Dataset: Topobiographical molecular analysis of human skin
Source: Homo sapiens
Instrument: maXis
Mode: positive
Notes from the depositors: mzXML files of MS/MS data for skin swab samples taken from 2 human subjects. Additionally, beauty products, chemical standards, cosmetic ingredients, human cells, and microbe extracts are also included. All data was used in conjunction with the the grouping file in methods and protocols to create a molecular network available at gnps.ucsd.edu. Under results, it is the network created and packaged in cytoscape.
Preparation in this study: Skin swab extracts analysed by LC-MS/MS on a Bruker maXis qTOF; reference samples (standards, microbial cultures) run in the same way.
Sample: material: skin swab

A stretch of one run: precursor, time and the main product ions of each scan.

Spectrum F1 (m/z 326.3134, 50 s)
285.2785|1000  286.2827|171  303.2896|169  267.2663|164  173.1523|109  151.1516|64  304.2862|64  137.1292|62  125.0951|57  117.0911|55  95.0832|52  103.0743|52  139.1078|52  157.1208|52  243.2319|52  287.2840|52  244.2337|50  249.2552|50  269.9218|50  283.2592|48  167.1432|45  205.1758|45  149.1330|40  121.1018|36

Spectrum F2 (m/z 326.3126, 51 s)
285.2780|1000  286.2784|198  267.2673|114  111.1168|91  303.2875|80  304.2872|60  91.0534|52  103.0702|52  317.2618|52  153.1255|50  94.8640|47  159.1346|47  109.1007|45  123.1194|45  95.0829|43  141.1623|43  136.1191|41  167.1783|41  185.1595|41  187.1668|41  191.1783|41  259.0486|41  264.2390|41  268.2741|39  287.2829|39  249.2682|37

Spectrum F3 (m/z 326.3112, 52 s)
285.2778|1000  286.2834|297  111.1176|177  303.2893|173  199.2222|66  109.1016|60  268.2640|60  137.1324|58  173.1543|53  125.0929|51  177.1670|51  279.1452|51  112.0543|49  284.2639|49  131.1027|47  167.1406|47  185.1575|47  97.0667|45  103.0754|43  123.1107|43  125.1352|43  153.1232|43  200.8644|43  101.0558|41  209.1850|41  229.2151|41  237.9794|41  267.2675|38  304.2916|38  287.2827|32  249.2590|30

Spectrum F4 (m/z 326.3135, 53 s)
285.2769|1000  286.2846|280  267.2676|221  303.2857|163  268.2718|107  304.2930|101  103.0744|76  135.1168|74  265.2454|72  249.2536|64  247.2369|52  115.0776|48  131.1073|48  181.1576|48  241.2077|48  284.1769|48  123.1187|44  142.1743|44  317.3047|44  97.1001|42  264.8958|42  141.1568|40  287.2854|40  129.0891|38  151.1223|38  324.3019|38  229.2155|32  233.2132|26

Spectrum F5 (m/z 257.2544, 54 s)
219.2115|1000  139.1082|766  183.1740|596  131.1032|489  215.0573|489  97.0998|468  107.0878|468  137.1302|468  149.1297|468  229.2105|468  135.1201|447  206.1825|447  101.0598|426  123.1188|426  131.9944|426  139.0554|426  159.1022|426  237.1859|426  129.0869|404  153.1307|404  187.1710|404  199.1691|404  205.1789|404  95.0810|383  103.0744|383  117.0881|383  159.1400|362  201.1791|341  213.9228|298

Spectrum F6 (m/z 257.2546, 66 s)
103.0757|1000  121.1012|676  201.1859|588  195.9109|574  237.2188|559  213.9159|529  145.1195|500  135.1191|486  117.0919|456  125.0952|426  187.1627|397  149.1370|382  199.0680|353  139.1170|338  227.1413|338  123.1152|324  183.9039|324  237.0022|324  95.0268|309  159.1356|309  93.9388|294  95.0830|294  97.0621|294  167.1424|294  173.1676|294  219.2112|294  234.9499|294  238.2250|294  97.0971|279  138.1355|279  139.0413|279  254.9566|279  181.1568|265  109.0981|221  163.1409|206  231.9363|206

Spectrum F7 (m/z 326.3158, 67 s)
285.2781|1000  286.2814|210  303.2865|150  267.2683|84  111.1166|75  138.1284|75  287.2816|69  109.1016|64  265.2454|62  324.3269|62  145.1194|57  215.1972|51  250.8967|48  111.0779|42  250.2642|42  268.2702|42  280.2059|42  110.1035|38  113.1302|38  112.1175|37  183.2170|37  191.1812|37  103.0744|35  131.1051|35  139.1163|35  249.2504|35  153.1271|33  173.1544|24

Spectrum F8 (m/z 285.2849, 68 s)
103.0755|1000  139.1105|892  111.1193|631  181.1631|631  173.1572|615  163.1487|569  201.1823|569  153.1274|554  109.1006|538  125.0924|538  117.0945|523  247.2337|523  215.2015|508  191.1741|492  244.2528|492  131.1029|462  135.1163|446  110.9984|431  178.1663|400  187.1765|400  139.1539|369  159.1390|369  137.1327|354  189.9930|354  251.0545|354  96.0880|338  205.1819|338  91.0518|323  129.0893|323  167.1392|323  243.2254|323  265.2544|323  145.1199|308  179.1761|308  188.1690|308  153.1652|292

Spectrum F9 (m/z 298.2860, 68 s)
257.2468|1000  275.2550|247  239.2392|245  258.2501|153  103.0744|83  276.2672|81  137.1264|76  149.1308|74  139.1141|54  97.0986|50  165.1702|50  219.1910|48  111.0792|46  135.1169|46  221.2240|46  148.1119|44  109.0982|42  151.1459|42  167.1692|42  240.2371|42  259.8819|42  101.0559|40  125.0909|40  296.3023|40  89.0576|38  95.0889|38  123.1153|38  129.0418|38  256.0851|38  296.3331|38  167.1415|36  259.2543|32

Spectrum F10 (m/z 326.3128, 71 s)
285.2788|1000  267.2674|308  286.2817|265  303.2923|230  304.2923|183  123.1152|96  266.2568|87  193.2017|78  117.0891|76  187.1702|73  269.2735|73  95.0889|64  104.0801|64  135.1199|64  171.1382|64  205.1989|64  268.2752|64  270.2849|61  159.1373|58  201.1822|58  223.2034|58  111.1198|55  145.1195|55  223.2390|55  247.2415|55  305.2947|55  215.2064|52

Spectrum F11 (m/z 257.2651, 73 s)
103.0750|1000  239.1485|623  125.0966|609  111.1172|580  131.1037|522  117.0915|507  107.0863|478  173.1531|435  201.1869|406  135.1126|391  139.1117|391  141.0742|377  137.1279|362  149.1322|362  153.1269|348  163.1436|348  238.2282|333  118.0938|319  129.0896|319  203.1705|319  219.1893|319  231.9790|319  115.0756|304  191.1621|304  242.8441|304  95.0889|290  99.0788|290  123.1152|290  177.9116|290  240.2301|290  92.0561|275  142.0891|275  149.1152|275  181.1508|275  187.1726|275  101.0610|203

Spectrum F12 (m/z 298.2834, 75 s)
257.2462|1000  258.2522|283  275.2579|170  239.2350|98  254.9535|72  183.1310|67  187.1726|64  276.2572|64  257.2124|62  238.9713|57  240.2356|57  109.1025|54  127.1449|54  195.0215|54  255.0456|54  169.1542|51  101.0558|49  101.0958|49  139.1445|49  155.1795|49  233.2191|49

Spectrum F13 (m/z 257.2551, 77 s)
103.0749|1000  107.0883|569  145.1243|532  149.1312|523  159.1392|505  111.0785|486  115.0755|413  163.1456|394  131.1089|385  181.1561|358  125.0953|339  167.1416|294  237.2211|284  90.0584|248  173.1536|248  157.1229|239  153.1626|220  95.0862|211  159.1648|211  137.0534|202  195.2102|202  129.0846|193  135.1168|193  173.0158|193  195.9192|193  213.9224|193  241.0996|193  97.0962|183  153.1256|183  168.1472|183  187.1752|183  220.2340|183  117.0888|174  199.0287|174  208.1828|174  238.2105|174

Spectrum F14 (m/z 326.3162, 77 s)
285.2780|1000  286.2806|255  303.2890|199  249.2548|87  267.2674|77  183.2116|68  123.1203|64  151.1492|52  103.0744|48  266.2696|48  95.0873|46  111.1177|46  268.2645|46  139.1116|44  125.0950|42  145.1266|42  165.1598|42  199.2027|42  149.1297|39  251.2464|39  265.2440|39  302.0862|39  287.2842|31  304.2993|31

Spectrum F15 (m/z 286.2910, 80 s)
103.0745|1000  117.0894|615  109.1009|500  139.1133|500  153.1256|462  131.1027|449  187.1701|436  97.0628|423  182.1689|308  267.9884|308  95.0868|295  233.1977|295  265.2452|295  111.0785|282  115.0733|282  129.0885|282  121.0983|269  118.0922|256  149.1347|256  159.1373|256  171.1354|256  247.2444|256  280.9918|256  111.1155|244  167.1431|231  201.1824|231  248.2477|205  145.1205|192  209.1908|179

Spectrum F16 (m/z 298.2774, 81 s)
257.2462|1000  275.2593|337  258.2493|178  239.2378|97  276.2549|94  187.1724|87  195.1768|87  173.1517|84  125.0985|74  140.1169|74  149.1221|74  153.1305|74  272.9517|74  259.2664|71  271.2627|71  276.2892|71  125.1307|68  105.0599|65  137.1348|65  145.1170|65  275.9258|65  103.0745|61  237.1429|61  277.2550|61  240.2461|55

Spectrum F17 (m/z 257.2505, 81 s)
159.1373|1000  145.1271|855  103.0754|754  123.1154|681  91.0528|652  115.0728|594  101.0568|551  163.1490|536  117.0920|478  95.0840|435  135.1173|435  112.1237|406  131.1092|377  231.9374|377  234.0668|377  132.1040|362  214.9133|362  124.1187|348  167.1484|348  146.1295|334  161.1323|334  237.1031|334  237.2185|334  239.2478|334  97.1020|319  111.1197|319  133.0861|319  111.0799|304  149.1296|304  160.1420|304  164.1520|304  213.9769|304  236.9348|304  107.0923|290  121.1036|290  129.0936|290

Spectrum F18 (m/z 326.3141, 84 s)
285.2761|1000  286.2823|287  267.2675|242  303.2892|112  247.2416|77  268.2752|68  201.1830|58  103.0768|54  109.1024|54  125.1396|54  245.9519|51  179.1786|49  207.2114|49  223.2091|49  263.9071|49  164.1495|47  204.2003|47  283.2560|47  159.1347|44  206.1995|44  95.0854|42  304.3006|42  287.2837|40  137.1313|37

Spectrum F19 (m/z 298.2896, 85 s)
257.2466|1000  258.2493|274  275.2580|171  187.1697|98  109.1049|76  201.1830|76  126.1358|73  145.1180|70  137.1301|67  191.1592|64  242.1627|61  239.2360|52  240.2346|46

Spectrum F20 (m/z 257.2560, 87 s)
117.0909|1000  131.1044|976  219.2046|952  186.9334|927  201.1832|927  111.0824|903  121.0985|829  149.1335|829  167.1383|707  177.1568|634  205.1803|634  105.0152|610  135.1008|610  137.1296|561  157.1183|561  153.1234|537  95.0870|512  109.1068|512  123.1175|512  129.0915|512  151.1469|512  125.1009|488  180.0074|488  191.1671|488  197.0062|488  201.1296|488  239.2358|488  103.0742|463  139.1089|463  150.1342|463  187.1698|463  159.1360|390  213.9238|390  163.1478|342  236.9410|317

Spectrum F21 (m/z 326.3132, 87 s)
285.2769|1000  286.2817|264  303.2889|197  267.2653|155  304.2970|96  109.1004|65  165.1625|65  123.1175|62  160.9786|59  284.2878|56  300.8576|56  275.9229|53  286.1749|53  309.2154|53  103.0727|51  117.0880|48

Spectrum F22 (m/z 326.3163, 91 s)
285.2790|1000  303.2892|358  286.2773|280  267.2661|154  111.1141|125  109.1024|93  243.2283|86  304.3019|86  287.2957|82  135.1156|79  210.1524|79  181.1588|72  191.1620|72  91.0574|68  250.2674|68  95.0861|61  249.2581|61  215.2029|57  131.1030|54

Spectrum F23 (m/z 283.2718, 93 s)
103.0744|1000  97.1012|790  177.1626|737  111.1195|649  159.1365|614  125.0930|597  163.1460|597  201.1816|597  167.1407|562  247.2445|562  243.2275|474  219.1908|456  229.2167|456  115.1160|438  139.1104|438  247.2757|386  110.1035|368  117.0900|368  135.1151|368  143.1060|368  170.9638|368  192.1717|368  248.2396|368  109.0994|351  115.0757|351  195.1740|351  241.2169|351  121.0995|333  123.1173|333  191.1647|333  205.2015|333  187.1670|281

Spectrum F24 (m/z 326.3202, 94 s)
285.2780|1000  267.2678|308  303.2881|298  286.2795|213  304.2938|89  287.2854|79  103.0751|74  98.1057|62  111.0862|60  109.0993|57  111.1128|57  250.2635|57  296.1684|57  101.0577|55  133.0792|55  95.0849|52  145.1236|52  151.1467|52  265.0963|52  137.1336|50  153.1281|50  194.2031|50  288.9356|50  115.0754|47  141.9775|47  305.2963|47  149.1320|42  268.2715|42  117.0919|40  265.2513|40  131.1039|37

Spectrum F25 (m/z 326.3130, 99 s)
285.2779|1000  303.2874|231  286.2779|202  267.2653|118  268.2633|116  187.1616|108  137.1349|94  304.2958|81  149.9222|75  111.1135|67  247.2321|67  109.1003|59  127.0350|56  145.0189|56  305.2841|56  139.1103|54  160.1370|54  167.1793|54  168.1782|54  181.9919|51  229.2195|51  284.2608|51  145.1208|48  287.2859|48  202.1938|46  201.1815|43  173.1494|35

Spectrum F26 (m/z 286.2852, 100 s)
286.2822|1000  187.1685|767  177.1645|753  93.0706|617  153.1233|589  139.1093|562  215.2044|521  201.1831|479  229.2205|479  131.1065|438  149.1327|438  173.1519|425  103.0771|411  154.1262|383  235.9169|356  89.0575|342  123.1196|342  179.1822|342  95.0840|329  154.1756|329  178.1741|329  181.1562|329  254.0749|329  125.0927|288  159.1385|288  195.1666|288  233.2148|288  266.2510|288  269.1648|288  269.8731|288  270.2423|288  113.1303|274  118.0959|274  126.1336|274  168.1421|274  219.1972|274

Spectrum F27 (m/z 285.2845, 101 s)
103.0764|1000  121.1022|979  163.1489|979  109.0999|958  115.0777|854  159.1361|833  95.0839|688  151.9888|604  265.2468|604  228.9638|583  111.0788|542  191.1841|542  229.2123|542  233.2070|542  243.2283|521  282.0528|521  135.1168|500  195.1770|500  224.9712|500  97.0695|479  197.9644|479  219.1909|479  89.0575|458  125.0922|458  139.1167|458  164.1547|458  247.2378|458  97.0982|438  101.0938|438  107.0868|438  151.1517|438  157.1190|438  173.1597|417  177.1636|417  192.1821|417  211.2000|417

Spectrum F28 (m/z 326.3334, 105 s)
285.2782|1000  286.2814|283  267.2664|245  303.2883|190  304.2948|98  195.1739|92  123.1150|87  287.2867|84  265.2538|82  249.2597|71  266.2596|71  111.1194|68  111.0852|65  209.2280|65  121.1092|62  153.1304|62  173.1569|62  125.0969|60  131.1004|60  179.1758|60  221.9424|60  151.1498|57  193.1930|57  216.1985|57  268.2730|57  103.0763|54  187.1668|54  253.9604|54  307.0440|54  95.0820|52  109.1011|52  137.1300|52  163.1346|52  194.0340|52  194.1947|52  255.9159|52

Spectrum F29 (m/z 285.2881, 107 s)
103.0742|1000  153.1273|642  159.1382|543  215.2029|543  191.1776|519  121.0998|445  243.2320|445  107.0849|432  139.1100|420  229.2151|346  173.1561|321  125.0946|309  195.1712|296  209.1188|296  177.1701|284  109.1002|272  149.1294|272  165.1698|272  181.1612|272  201.1900|272  226.0786|272  136.1215|259  105.0700|247  111.0751|247  117.0903|247  205.1900|247  251.2178|247  104.0779|235  135.1178|235  146.1270|235  201.1377|235  225.9441|235  271.1579|235  209.1848|222  247.2307|222  101.0569|210

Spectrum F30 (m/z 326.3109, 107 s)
285.2761|1000  267.2686|332  286.2814|277  303.2859|201  95.0843|100  97.1000|92  165.1640|90  265.2484|76  304.2935|65  268.2672|63  305.2975|63  181.1594|61  96.0937|57  249.2565|57  89.0592|55  101.0577|55  109.1004|55  135.1190|52  173.1496|52  210.9340|50  139.1068|48  137.1347|46  215.1999|46  103.0723|44  113.1254|44  216.2073|44  115.1095|41  203.1645|41  201.1800|39  287.2869|39

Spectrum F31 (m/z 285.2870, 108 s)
103.0736|1000  95.0868|613  125.0929|520  247.2413|373  159.1346|360  177.1706|360  167.1509|333  133.0875|307  205.1948|307  243.2281|307  215.1913|293  226.1355|293  143.1050|280  177.1443|280  202.1796|280  223.2120|280  146.1222|267  195.1768|267  214.9376|267  267.2468|267  98.1017|253  131.1141|253  217.0911|253  229.2073|253  135.1206|240  201.1843|240  145.1192|213  181.1599|213  187.1678|200

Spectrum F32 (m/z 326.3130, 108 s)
285.2767|1000  286.2811|274  283.2826|161  165.1597|144  267.2671|130  123.1159|113  303.2916|110  229.2236|89  135.1143|82  202.1909|82  211.0091|82  111.1187|75  169.1989|75  194.1975|75  215.1985|75  239.0510|75  97.0981|72  117.0895|72  125.1285|72  197.1901|72  304.2925|72  249.2652|68  268.2729|68  111.0799|65  263.9000|65  287.2843|62  201.1815|55

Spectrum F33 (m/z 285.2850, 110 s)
201.1816|1000  101.0597|807  139.1114|772  153.1238|737  163.1464|667  117.0918|614  135.1155|614  167.1412|614  205.1918|614  247.2267|614  145.1261|579  103.0771|544  127.1447|509  215.1983|509  229.2166|509  243.2272|491  178.1673|474  233.2128|474  107.0837|456  216.2084|456  115.1117|439  122.1068|439  123.1106|439  159.1346|439  118.0871|403  149.1352|403  187.1668|403  95.0849|386  111.1113|386  248.2529|386  195.1767|369  172.9973|351  177.1642|351  223.2060|351  109.1005|333  213.1893|333

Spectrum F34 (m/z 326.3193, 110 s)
285.2776|1000  286.2806|283  267.2690|220  303.2875|175  249.2560|122  287.2835|122  97.1000|101  125.1329|94  103.0755|91  109.1014|87  151.1417|87  165.1607|87  262.2456|87  95.0850|84  112.9652|84  123.1160|84  286.3324|84  201.1786|80  111.1155|77  173.1621|77  195.1378|77  268.2678|77  195.1767|73  252.9160|73  192.1830|66  304.2841|63  215.1987|45

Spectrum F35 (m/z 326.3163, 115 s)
285.2765|1000  303.2908|199  286.2795|190  121.1028|173  268.2702|160  265.2519|127  188.1748|91  89.0650|88  97.1008|82  103.0744|82  179.1733|82  98.0014|78  109.0993|75  247.2424|75  137.1349|69  185.2003|69  132.1155|65  163.1322|65  177.1089|65  303.0027|65  113.1323|62  267.2685|56  304.2910|56  140.9845|52  249.2603|52  287.2820|49

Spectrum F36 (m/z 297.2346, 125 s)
257.2484|1000  258.2540|347  275.2582|233  149.1198|132  239.2317|132  159.1347|87  111.1155|80  168.0930|80  239.0172|80  276.2585|80  150.1243|76  196.9836|76  241.2354|76  135.1167|73  241.0094|73  237.2263|69  113.0900|66  136.9812|66  140.1122|66  201.1887|66  197.1917|59  240.2425|52

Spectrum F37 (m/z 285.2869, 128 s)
167.1390|1000  145.1236|678  149.1330|661  195.1745|661  187.1656|644  173.1570|627  215.1965|610  125.0952|593  243.0503|576  117.0908|559  266.2533|559  135.1175|542  153.1521|458  199.1650|458  224.0506|458  247.2320|424  157.1222|390  205.1816|390  209.1851|373  101.0606|356  109.1041|356  115.0712|356  153.1246|356  229.9514|356  80.9344|339  136.9300|339  150.1341|339  163.1500|339  166.1628|339  191.1757|339  198.0063|339  229.0268|339  237.9979|339  113.1323|322  139.1065|322  210.1956|322

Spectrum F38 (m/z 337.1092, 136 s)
217.9562|1000  263.9097|622  143.0884|594  221.2234|594  292.9406|513  335.2063|459

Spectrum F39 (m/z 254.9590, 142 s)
173.1546|1000  111.1198|774  206.9541|742  197.0759|645  237.2166|645  111.0821|613  236.9595|613  239.0912|613  240.1561|613  201.1789|419

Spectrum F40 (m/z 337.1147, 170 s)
335.2194|1000  312.0501|582  298.0090|558  266.8346|512  282.9954|512  281.9962|488  114.9690|465  171.0342|442  193.0498|442  241.9712|442  313.2102|442  331.2146|326
